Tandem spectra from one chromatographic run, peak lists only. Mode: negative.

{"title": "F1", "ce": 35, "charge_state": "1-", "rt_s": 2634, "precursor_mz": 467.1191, "ms2": [[303.2628, 64], [304.3251, 154], [335.2559, 173], [421.2081, 1000], [422.6547, 32], [448.3919, 71]]}

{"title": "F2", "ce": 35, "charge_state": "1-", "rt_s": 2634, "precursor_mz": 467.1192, "ms2": [[303.3499, 33], [304.2415, 81], [335.2809, 97], [421.1993, 1000], [423.2560, 31], [448.3888, 43]]}

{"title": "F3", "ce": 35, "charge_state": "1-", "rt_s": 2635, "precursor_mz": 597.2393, "ms2": [[399.0770, 49], [413.4048, 114], [417.2277, 58], [421.4254, 864], [433.3060, 51], [447.4270, 188], [455.4238, 400], [457.0730, 144], [464.2487, 74], [465.4924, 264], [477.1224, 154], [482.4439, 56], [511.2503, 51], [524.5330, 43], [535.4048, 72], [537.4867, 259], [568.5720, 77], [579.2346, 1000]]}

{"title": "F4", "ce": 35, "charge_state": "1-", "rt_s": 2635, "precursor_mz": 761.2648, "ms2": [[553.1895, 1000], [714.4067, 38], [715.0372, 48], [717.1734, 52], [742.7900, 41]]}

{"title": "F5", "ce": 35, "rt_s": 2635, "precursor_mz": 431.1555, "ms2": [[269.1412, 1000], [271.2470, 101], [297.2197, 123], [311.2231, 722], [326.9985, 156], [333.1350, 286], [339.3443, 381], [343.2776, 365], [345.1366, 132], [347.2587, 102], [358.1242, 137], [385.2249, 300], [386.9478, 348], [389.3949, 130], [395.3430, 366], [400.4879, 108], [403.1690, 121], [413.4035, 338]]}

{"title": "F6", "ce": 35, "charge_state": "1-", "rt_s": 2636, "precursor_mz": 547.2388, "ms2": [[173.1316, 362], [175.0158, 763], [193.0210, 211], [269.1223, 190], [325.3339, 200], [329.2776, 184], [349.0647, 413], [371.3250, 812], [385.1418, 665], [414.4406, 285], [415.4929, 230], [443.2067, 181], [459.4365, 139], [487.3174, 1000], [501.0692, 213], [503.4000, 359], [505.4521, 529], [529.3583, 653]]}

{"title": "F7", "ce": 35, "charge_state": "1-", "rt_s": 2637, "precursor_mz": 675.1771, "ms2": [[243.2831, 111], [375.0580, 91], [399.3108, 99], [407.3290, 80], [487.2732, 120], [499.2294, 161], [505.3202, 85], [513.1719, 575], [535.3178, 511], [553.3443, 809], [565.4916, 162], [589.3660, 307], [613.3130, 279], [615.5113, 288], [629.5181, 87], [630.8561, 166], [631.6379, 109], [657.2193, 1000]]}

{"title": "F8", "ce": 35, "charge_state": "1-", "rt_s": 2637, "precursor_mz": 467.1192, "ms2": [[304.3439, 51], [335.3664, 103], [421.1969, 1000], [448.4380, 51]]}

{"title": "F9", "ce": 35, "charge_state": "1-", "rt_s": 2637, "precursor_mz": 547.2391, "ms2": [[173.1087, 153], [174.9795, 182], [193.1079, 81], [209.1375, 111], [223.0730, 76], [325.1771, 545], [355.3174, 65], [367.2029, 85], [371.2004, 234], [385.2059, 1000], [429.3040, 88], [459.3338, 112], [485.3495, 108], [487.4056, 500], [500.6833, 60], [501.3503, 59], [503.2692, 206], [529.3688, 840]]}

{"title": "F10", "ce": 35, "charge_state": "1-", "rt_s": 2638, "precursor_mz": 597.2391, "ms2": [[375.2833, 122], [403.4131, 153], [417.4951, 75], [421.2723, 917], [447.3001, 299], [455.2725, 316], [457.1572, 190], [464.4388, 127], [465.3160, 448], [477.0770, 134], [508.3389, 123], [525.4023, 103], [535.7378, 133], [537.3839, 172], [553.1683, 167], [555.1537, 77], [578.1699, 80], [579.4357, 1000]]}

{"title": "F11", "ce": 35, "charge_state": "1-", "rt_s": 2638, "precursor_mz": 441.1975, "ms2": [[144.9577, 152], [154.8271, 196], [219.1164, 254], [235.7808, 73], [277.1352, 208], [279.0961, 144], [284.2451, 100], [308.1573, 330], [309.2390, 166], [345.1326, 556], [357.3584, 122], [384.8224, 126], [386.1813, 97], [393.9204, 344], [395.1648, 1000], [397.1833, 674], [409.2149, 511], [423.2037, 399]]}

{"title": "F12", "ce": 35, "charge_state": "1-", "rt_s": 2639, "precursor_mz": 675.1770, "ms2": [[383.1996, 1000], [425.0837, 70], [586.9060, 177], [615.1445, 44], [630.2392, 71], [631.1907, 269]]}

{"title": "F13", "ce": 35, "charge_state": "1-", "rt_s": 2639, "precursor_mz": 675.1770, "ms2": [[347.3486, 189], [348.2096, 232], [383.1089, 196], [384.0765, 386], [397.3423, 185], [488.4087, 355], [536.0702, 206], [556.3079, 189], [587.4006, 182], [589.4563, 201], [590.3310, 201], [597.2857, 245], [616.2845, 322], [631.8716, 653], [639.4645, 191], [657.2580, 200], [657.8837, 1000], [658.5000, 287]]}

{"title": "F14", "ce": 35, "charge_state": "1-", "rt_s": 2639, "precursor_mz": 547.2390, "ms2": [[174.9405, 70], [178.9481, 39], [223.2794, 44], [232.7781, 38], [295.2342, 48], [325.2498, 191], [337.0378, 32], [371.3684, 60], [385.2664, 1000], [429.3654, 46], [459.2468, 34], [467.3153, 68], [485.2444, 54], [487.2507, 114], [502.5527, 33], [503.3130, 83], [511.2752, 35], [529.3622, 251]]}

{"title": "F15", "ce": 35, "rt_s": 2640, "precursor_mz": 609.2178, "ms2": [[300.0906, 285], [301.2574, 31], [314.2346, 52], [315.1420, 1000], [316.1463, 36], [357.2299, 217], [387.1528, 109], [463.2197, 35], [477.2042, 244], [489.2188, 85], [591.4208, 30], [594.2246, 416], [595.2114, 36]]}

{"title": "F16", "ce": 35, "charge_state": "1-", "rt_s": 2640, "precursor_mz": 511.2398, "ms2": [[158.9812, 40], [160.9156, 38], [175.0175, 151], [261.1647, 173], [289.0584, 43], [334.3304, 45], [335.2554, 400], [349.4031, 57], [379.4514, 43], [393.3129, 47], [405.1679, 78], [431.2513, 172], [451.1886, 319], [463.4625, 125], [464.5353, 414], [465.2875, 1000], [467.3262, 62], [493.2834, 287]]}

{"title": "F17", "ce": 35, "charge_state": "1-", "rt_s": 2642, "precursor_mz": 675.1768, "ms2": [[383.1373, 437], [384.2502, 380], [385.2372, 503], [410.3047, 144], [426.9218, 132], [515.4389, 211], [561.3170, 426], [588.6683, 361], [590.7313, 215], [605.0610, 132], [608.3195, 134], [615.2841, 175], [630.9668, 300], [632.7913, 163], [633.4631, 1000], [645.6949, 180], [658.5117, 440], [659.2754, 765]]}

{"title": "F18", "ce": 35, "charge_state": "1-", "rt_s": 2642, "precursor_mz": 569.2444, "ms2": [[465.3911, 1000], [509.3077, 34], [551.3924, 48]]}

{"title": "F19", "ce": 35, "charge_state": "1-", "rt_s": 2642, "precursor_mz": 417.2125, "ms2": [[143.0006, 75], [160.9717, 107], [179.1458, 277], [253.0097, 222], [255.1086, 217], [257.2856, 127], [287.2263, 1000], [299.2379, 164], [313.2625, 131], [316.8927, 219], [331.3502, 140], [345.3220, 128], [375.3056, 104], [377.3021, 82], [390.1782, 127], [391.3286, 216], [401.3007, 418], [404.3586, 322]]}

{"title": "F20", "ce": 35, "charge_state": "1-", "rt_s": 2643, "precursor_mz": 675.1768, "ms2": [[343.2689, 63], [365.3286, 56], [383.1207, 652], [384.1939, 591], [385.0995, 648], [455.2656, 41], [561.3235, 122], [573.4224, 47], [587.4324, 81], [589.0336, 231], [591.3032, 43], [633.1946, 1000], [633.8818, 77], [641.5596, 47], [645.5244, 41], [647.5322, 56], [658.5370, 112], [659.6155, 132]]}

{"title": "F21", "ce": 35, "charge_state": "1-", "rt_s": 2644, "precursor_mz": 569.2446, "ms2": [[465.3825, 1000], [551.2894, 45]]}

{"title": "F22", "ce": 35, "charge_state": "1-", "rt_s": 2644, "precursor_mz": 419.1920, "ms2": [[130.9650, 57], [158.9602, 55], [161.9022, 172], [163.9372, 57], [173.1423, 98], [178.9017, 76], [257.1926, 262], [287.1641, 1000], [339.3350, 66], [343.2771, 111], [359.1060, 68], [361.3515, 47], [372.9052, 89], [375.2379, 240], [377.3745, 145], [387.2197, 225], [389.1063, 46], [401.2964, 302]]}

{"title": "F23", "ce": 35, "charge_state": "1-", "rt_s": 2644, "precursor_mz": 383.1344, "ms2": [[163.9901, 263], [179.0307, 1000]]}

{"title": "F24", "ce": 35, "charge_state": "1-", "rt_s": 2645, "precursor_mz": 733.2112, "ms2": [[269.1512, 184], [463.3015, 67], [545.2234, 561], [563.2942, 1000], [605.2795, 468], [672.3367, 105], [673.2534, 49], [688.5654, 83], [689.3715, 341], [696.3065, 41], [714.3622, 101], [715.4303, 55]]}

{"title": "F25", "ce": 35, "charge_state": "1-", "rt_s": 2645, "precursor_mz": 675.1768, "ms2": [[335.1802, 71], [383.1370, 403], [384.2634, 427], [385.1783, 652], [425.2646, 70], [427.2344, 110], [477.0956, 105], [497.4724, 101], [523.5885, 104], [539.2700, 59], [561.3949, 215], [588.7864, 430], [590.7202, 79], [615.7850, 92], [633.2705, 1000], [645.5991, 132], [658.8480, 340], [659.4631, 180]]}

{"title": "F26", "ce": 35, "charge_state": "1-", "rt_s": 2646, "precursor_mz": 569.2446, "ms2": [[465.2963, 1000], [509.2905, 40], [551.3602, 48]]}

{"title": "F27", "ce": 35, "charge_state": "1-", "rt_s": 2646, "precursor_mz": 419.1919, "ms2": [[142.9702, 90], [160.9625, 181], [198.9260, 51], [249.2063, 70], [287.2043, 1000], [295.1454, 42], [299.2786, 69], [343.3948, 47], [359.1296, 57], [360.9392, 47], [372.6781, 37], [375.3765, 140], [377.3940, 80], [383.2861, 39], [391.6508, 84], [401.2789, 52]]}

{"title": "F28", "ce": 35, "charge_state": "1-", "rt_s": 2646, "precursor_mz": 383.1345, "ms2": [[163.9762, 275], [179.0334, 1000], [323.1044, 31]]}

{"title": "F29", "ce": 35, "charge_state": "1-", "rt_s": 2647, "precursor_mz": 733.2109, "ms2": [[269.1183, 219], [463.3477, 58], [545.3029, 504], [563.2883, 1000], [605.1918, 448], [672.3859, 32], [673.4280, 45], [688.7666, 54], [689.4156, 205], [715.3655, 82]]}

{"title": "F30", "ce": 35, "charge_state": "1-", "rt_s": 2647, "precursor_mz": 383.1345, "ms2": [[163.9892, 258], [179.0361, 1000], [323.2640, 33]]}

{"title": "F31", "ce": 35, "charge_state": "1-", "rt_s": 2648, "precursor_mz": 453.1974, "ms2": [[157.0821, 121], [159.0706, 46], [161.0933, 97], [174.9903, 425], [245.1263, 48], [277.2628, 694], [335.3818, 125], [341.0739, 40], [350.1909, 42], [373.1820, 91], [391.2883, 182], [393.1981, 441], [393.8122, 46], [407.3469, 786], [409.1555, 89], [411.2016, 98], [417.3130, 84], [435.2836, 1000]]}

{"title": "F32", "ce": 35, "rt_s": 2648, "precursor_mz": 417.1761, "ms2": [[125.0548, 166], [151.9530, 175], [205.2314, 167], [208.7802, 135], [242.2055, 104], [252.0807, 96], [255.0813, 385], [257.2334, 122], [275.3453, 188], [285.2115, 1000], [301.1495, 189], [338.9166, 172], [373.2198, 766], [374.0158, 97], [388.9941, 229], [390.0303, 160], [399.3217, 868], [402.3316, 109]]}

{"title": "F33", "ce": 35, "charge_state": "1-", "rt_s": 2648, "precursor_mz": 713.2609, "ms2": [[375.3293, 63], [507.4824, 55], [518.2532, 62], [523.3633, 39], [524.2977, 187], [525.4368, 81], [535.4193, 100], [536.4335, 265], [537.5825, 351], [554.4039, 171], [570.5406, 47], [650.5148, 57], [652.8683, 149], [663.2621, 157], [676.1439, 70], [681.2373, 190], [694.3878, 514], [695.3951, 1000]]}

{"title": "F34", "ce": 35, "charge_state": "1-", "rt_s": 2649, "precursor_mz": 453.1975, "ms2": [[156.9736, 130], [159.0413, 35], [160.9782, 139], [174.9779, 242], [245.0888, 36], [277.1483, 774], [317.2148, 52], [347.1583, 40], [373.2808, 44], [391.3297, 175], [393.2536, 526], [407.3005, 597], [409.2595, 98], [417.3414, 45], [435.2762, 1000]]}

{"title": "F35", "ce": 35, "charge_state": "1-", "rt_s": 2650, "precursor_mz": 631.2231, "ms2": [[419.1387, 193], [451.2083, 269], [457.1046, 179], [484.1675, 226], [511.4653, 175], [523.1549, 207], [524.5607, 166], [545.3799, 774], [563.3378, 393], [569.3487, 175], [571.5508, 283], [573.3692, 216], [575.4417, 277], [582.9410, 279], [586.8239, 182], [587.5035, 1000], [603.5281, 558], [612.9569, 821]]}

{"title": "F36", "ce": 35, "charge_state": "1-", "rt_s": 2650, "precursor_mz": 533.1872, "ms2": [[173.1426, 294], [221.1521, 136], [327.3301, 111], [339.2599, 94], [341.3430, 207], [371.2250, 488], [391.2977, 124], [413.0948, 115], [427.0513, 354], [433.2952, 167], [461.4332, 352], [487.2170, 378], [488.3834, 389], [489.4140, 733], [491.1624, 135], [495.9246, 97], [503.6136, 164], [515.2154, 1000]]}

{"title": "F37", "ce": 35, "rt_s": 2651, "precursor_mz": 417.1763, "ms2": [[121.0827, 180], [160.1668, 107], [161.0206, 487], [162.0821, 96], [175.1816, 181], [207.0901, 110], [255.1227, 523], [260.1422, 119], [285.2573, 740], [293.2949, 95], [328.9960, 96], [357.3046, 117], [367.1383, 104], [371.0154, 244], [373.3982, 283], [381.2164, 131], [399.4492, 1000], [401.9690, 110]]}

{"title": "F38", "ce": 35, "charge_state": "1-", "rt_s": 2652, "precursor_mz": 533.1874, "ms2": [[161.0691, 121], [189.1450, 94], [309.1155, 320], [341.2038, 269], [353.1907, 1000], [371.2758, 375], [389.4510, 87], [425.4161, 84], [431.2872, 223], [432.0503, 115], [434.1600, 91], [473.4855, 209], [487.2585, 742], [489.4932, 562], [491.3135, 121], [497.2759, 562], [505.2226, 115], [515.5338, 522]]}

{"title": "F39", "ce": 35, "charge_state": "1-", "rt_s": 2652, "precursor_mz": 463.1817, "ms2": [[175.0262, 60], [192.9756, 512], [235.1337, 208], [300.0397, 229], [301.1518, 1000], [331.2849, 42], [337.1772, 82], [343.1511, 46], [417.3785, 112], [445.1491, 108]]}

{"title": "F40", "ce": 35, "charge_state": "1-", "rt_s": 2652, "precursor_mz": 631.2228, "ms2": [[287.8997, 209], [408.3523, 261], [414.2289, 201], [437.3943, 255], [455.4197, 252], [487.5105, 215], [495.0302, 450], [532.4370, 257], [541.3890, 160], [545.4056, 213], [559.4478, 455], [563.1207, 419], [573.5460, 546], [585.5113, 448], [587.1655, 1000], [603.3860, 978], [612.3116, 199], [613.4170, 827]]}

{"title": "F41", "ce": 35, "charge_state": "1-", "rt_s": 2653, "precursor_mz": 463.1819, "ms2": [[175.0561, 40], [192.9775, 548], [235.0201, 219], [300.1125, 253], [301.1129, 1000], [331.3243, 69], [337.1836, 108], [343.1618, 40], [355.1618, 44], [403.2310, 59], [417.3014, 283], [445.2216, 124]]}

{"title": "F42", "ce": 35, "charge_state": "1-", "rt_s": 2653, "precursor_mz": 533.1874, "ms2": [[262.8712, 149], [303.2249, 292], [353.2923, 374], [369.3060, 199], [370.1573, 507], [371.1417, 818], [384.9951, 176], [436.4756, 364], [441.0875, 219], [442.5220, 234], [445.3157, 301], [447.3860, 148], [487.2561, 1000], [489.4994, 506], [491.1818, 222], [506.5816, 357], [515.4479, 586], [518.3576, 184]]}

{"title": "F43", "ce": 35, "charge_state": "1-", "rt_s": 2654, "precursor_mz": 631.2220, "ms2": [[235.0940, 139], [337.3080, 150], [373.0653, 208], [431.3085, 207], [469.4202, 119], [484.3528, 237], [523.1651, 470], [545.1653, 374], [552.5391, 144], [570.1367, 117], [571.5151, 172], [573.2079, 233], [587.2870, 1000], [588.3893, 252], [595.4347, 166], [603.4442, 854], [612.5464, 266], [613.4958, 544]]}

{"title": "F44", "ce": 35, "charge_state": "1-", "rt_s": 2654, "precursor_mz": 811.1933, "ms2": [[635.4847, 38], [767.2366, 1000]]}

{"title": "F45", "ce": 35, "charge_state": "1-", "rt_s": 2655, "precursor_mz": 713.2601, "ms2": [[456.3528, 84], [517.2635, 82], [518.5635, 76], [523.1127, 114], [524.2484, 255], [536.5479, 268], [537.5754, 269], [553.0694, 94], [554.5126, 272], [555.3185, 103], [597.2065, 62], [634.9330, 89], [651.0785, 68], [653.4238, 261], [677.1573, 223], [681.1784, 124], [694.6359, 1000], [695.5158, 862]]}

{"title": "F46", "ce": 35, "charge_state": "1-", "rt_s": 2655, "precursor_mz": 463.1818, "ms2": [[174.8734, 70], [193.0126, 567], [235.0943, 300], [300.1299, 221], [301.1050, 1000], [331.3338, 91], [337.2161, 169], [403.2591, 66], [417.2760, 199], [445.2894, 136]]}

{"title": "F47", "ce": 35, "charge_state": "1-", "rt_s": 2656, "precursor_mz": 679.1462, "ms2": [[513.2511, 246], [563.2520, 244], [635.0735, 1000]]}

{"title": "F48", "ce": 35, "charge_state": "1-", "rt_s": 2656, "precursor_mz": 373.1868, "ms2": [[113.0511, 126], [119.0143, 216], [131.1266, 106], [143.0442, 208], [179.0610, 690], [193.0082, 173], [199.0877, 74], [237.1495, 71], [266.9599, 70], [285.0656, 117], [309.2758, 95], [313.2419, 1000], [325.2842, 118], [327.0585, 189], [329.2379, 205], [331.0621, 124], [343.1708, 544], [355.1300, 266]]}

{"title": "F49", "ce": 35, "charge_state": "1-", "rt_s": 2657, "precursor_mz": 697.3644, "ms2": [[433.3901, 88], [503.5131, 114], [520.3480, 31], [521.4484, 380], [561.4955, 83], [577.2977, 37], [609.4388, 52], [617.7989, 42], [635.6426, 30], [637.3997, 133], [649.5373, 66], [653.2966, 47], [661.4542, 74], [667.5681, 89], [678.3716, 136], [679.5171, 1000]]}

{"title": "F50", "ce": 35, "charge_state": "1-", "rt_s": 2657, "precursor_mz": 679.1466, "ms2": [[503.1836, 46], [513.2681, 293], [563.3398, 440], [634.5671, 129], [635.2296, 1000]]}

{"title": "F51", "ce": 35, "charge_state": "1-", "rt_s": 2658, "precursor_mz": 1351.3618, "ms2": [[629.0251, 182], [786.6378, 1000]]}

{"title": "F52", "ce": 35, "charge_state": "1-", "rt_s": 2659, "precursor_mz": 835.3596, "ms2": [[347.2754, 160], [447.4442, 88], [476.5147, 133], [520.0015, 83], [568.7696, 87], [610.2536, 82], [672.0043, 151], [673.4410, 226], [712.0958, 82], [728.5466, 87], [743.6776, 123], [753.8766, 78], [759.7051, 131], [773.4107, 128], [790.5089, 312], [791.3948, 1000], [816.3595, 83], [817.4127, 152]]}

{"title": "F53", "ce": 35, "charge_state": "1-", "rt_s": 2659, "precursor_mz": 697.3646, "ms2": [[305.2873, 30], [359.3054, 150], [503.4338, 120], [521.4278, 490], [539.0988, 30], [561.4501, 43], [579.6597, 42], [591.5102, 34], [609.4350, 55], [617.5430, 83], [635.4276, 48], [637.4109, 127], [649.5457, 63], [661.3030, 47], [667.5607, 52], [678.3585, 56], [679.4388, 1000]]}

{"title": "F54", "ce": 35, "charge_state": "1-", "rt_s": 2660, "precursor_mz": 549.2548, "ms2": [[279.1519, 34], [373.2460, 1000], [387.2580, 106], [487.3629, 112], [489.3656, 68], [505.4741, 73], [507.0837, 83], [531.3707, 239]]}

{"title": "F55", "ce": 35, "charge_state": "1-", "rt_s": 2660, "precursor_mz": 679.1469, "ms2": [[441.3285, 39], [503.4074, 60], [513.2260, 368], [549.5761, 47], [556.8533, 40], [563.3309, 847], [573.4533, 35], [591.5360, 51], [603.4506, 46], [615.3550, 37], [635.1384, 1000], [647.4208, 82], [661.4023, 142]]}

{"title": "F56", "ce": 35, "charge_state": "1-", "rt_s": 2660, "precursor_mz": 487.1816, "ms2": [[369.0728, 42], [387.2138, 95], [401.3172, 259], [427.2298, 48], [441.2514, 101], [442.5050, 80], [443.1176, 1000], [469.2171, 293]]}

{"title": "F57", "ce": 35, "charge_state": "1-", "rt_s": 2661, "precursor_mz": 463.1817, "ms2": [[148.9112, 39], [157.0112, 49], [173.1149, 55], [175.0303, 149], [191.0505, 39], [193.0298, 1000], [194.1320, 50], [235.0876, 481], [236.0600, 46], [300.1093, 117], [301.0949, 555], [302.0864, 177], [331.1434, 93], [337.2051, 423], [338.1985, 54], [355.1973, 36], [403.1960, 94], [445.2814, 139]]}

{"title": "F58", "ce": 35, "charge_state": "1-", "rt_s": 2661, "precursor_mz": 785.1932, "ms2": [[623.2328, 1000], [662.5521, 57], [663.3636, 154], [740.4913, 63]]}

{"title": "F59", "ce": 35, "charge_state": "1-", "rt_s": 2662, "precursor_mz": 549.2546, "ms2": [[373.2508, 351], [417.3548, 42], [503.3817, 1000], [505.4638, 55], [531.3990, 134]]}

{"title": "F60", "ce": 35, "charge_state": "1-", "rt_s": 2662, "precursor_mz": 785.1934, "ms2": [[623.2563, 1000], [663.3435, 93], [740.5082, 36]]}

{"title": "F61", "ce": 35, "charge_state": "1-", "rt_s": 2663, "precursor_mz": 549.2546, "ms2": [[295.1668, 220], [323.1395, 218], [361.2704, 214], [373.3762, 685], [374.3420, 655], [389.4053, 186], [399.1564, 213], [441.3498, 341], [487.4404, 568], [488.3884, 308], [490.3718, 1000], [505.1843, 934], [506.2409, 545], [514.0801, 308], [515.5018, 402], [520.4871, 221], [532.4710, 230], [533.2610, 924]]}

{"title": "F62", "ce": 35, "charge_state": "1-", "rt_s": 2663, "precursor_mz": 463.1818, "ms2": [[157.0233, 36], [173.0158, 53], [174.9939, 133], [191.0108, 66], [192.9488, 1000], [194.0122, 89], [235.0483, 399], [236.1281, 51], [300.0740, 83], [301.1239, 292], [302.1113, 167], [331.2836, 157], [337.1973, 331], [338.1821, 63], [355.1818, 57], [403.2088, 84], [445.3187, 115], [446.3396, 48]]}

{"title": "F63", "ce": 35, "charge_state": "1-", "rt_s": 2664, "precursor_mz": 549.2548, "ms2": [[373.3944, 32], [503.3787, 1000]]}

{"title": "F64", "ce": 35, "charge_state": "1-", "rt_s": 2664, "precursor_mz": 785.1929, "ms2": [[623.2291, 1000], [663.3286, 49]]}

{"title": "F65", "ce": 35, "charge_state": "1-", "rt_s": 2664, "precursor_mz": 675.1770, "ms2": [[234.9953, 64], [318.1282, 93], [329.1869, 95], [363.3913, 69], [377.3771, 100], [500.2147, 116], [520.4525, 85], [556.4042, 68], [594.4528, 175], [615.5576, 68], [616.2722, 121], [631.2534, 162], [632.5018, 104], [639.2092, 234], [645.3246, 102], [657.3393, 1000], [658.0989, 78], [661.2141, 72]]}

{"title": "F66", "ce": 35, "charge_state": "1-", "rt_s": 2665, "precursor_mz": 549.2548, "ms2": [[267.2966, 78], [355.3782, 55], [356.2081, 50], [374.4082, 174], [404.2663, 47], [411.8673, 37], [461.2488, 33], [490.5987, 49], [504.2435, 1000], [508.3090, 65], [532.2463, 69]]}

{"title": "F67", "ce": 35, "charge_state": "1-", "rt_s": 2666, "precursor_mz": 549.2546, "ms2": [[204.2216, 126], [272.2363, 164], [351.2399, 306], [374.2943, 1000], [389.4652, 123], [400.1871, 134], [404.4383, 155], [418.3047, 460], [441.1496, 168], [480.4089, 130], [503.7104, 607], [506.3378, 295], [507.7410, 218], [508.3896, 448], [519.6068, 133], [522.0650, 275], [525.2312, 240], [532.4632, 489]]}

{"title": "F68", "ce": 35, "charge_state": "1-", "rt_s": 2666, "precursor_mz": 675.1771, "ms2": [[275.1997, 97], [335.2176, 168], [355.2855, 97], [513.2578, 158], [557.4642, 248], [558.6370, 151], [570.9011, 86], [575.5394, 111], [586.2162, 98], [613.2601, 205], [614.4822, 76], [615.3736, 180], [616.5278, 242], [617.9354, 79], [631.5883, 149], [640.8129, 76], [657.4619, 1000], [658.3904, 681]]}

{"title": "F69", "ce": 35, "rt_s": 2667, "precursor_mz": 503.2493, "ms2": [[161.0121, 52], [209.1590, 38], [371.2314, 1000], [457.2544, 977]]}

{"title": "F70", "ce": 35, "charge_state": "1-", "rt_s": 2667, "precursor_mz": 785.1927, "ms2": [[623.2365, 461], [624.2190, 1000]]}

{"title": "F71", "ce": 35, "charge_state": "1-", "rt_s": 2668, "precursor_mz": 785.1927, "ms2": [[623.2361, 1000], [624.2154, 513]]}

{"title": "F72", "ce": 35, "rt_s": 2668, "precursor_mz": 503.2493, "ms2": [[160.9883, 67], [371.2164, 784], [457.2499, 1000]]}

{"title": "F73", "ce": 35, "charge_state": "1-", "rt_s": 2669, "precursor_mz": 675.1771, "ms2": [[335.1028, 115], [387.3871, 124], [419.1452, 137], [491.5444, 103], [505.4935, 171], [556.4974, 132], [567.0773, 125], [585.1962, 127], [586.5202, 134], [590.1652, 119], [602.4664, 195], [615.2872, 224], [616.3736, 103], [631.8044, 242], [632.6449, 146], [639.5313, 115], [642.5214, 211], [657.4871, 1000]]}

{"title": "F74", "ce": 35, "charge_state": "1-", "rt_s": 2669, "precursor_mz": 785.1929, "ms2": [[623.2203, 1000], [624.2424, 650]]}

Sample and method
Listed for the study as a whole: Petroselinum crispum, blank sample
Instrument: LTQ-FT (Thermo Fisher Scientific)
Run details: treatment: cultivation shelf grown, 15N labeled; organism: Petroselinum crispum; tissue: shoot
Title: LC-MS analysis of parsley
Repository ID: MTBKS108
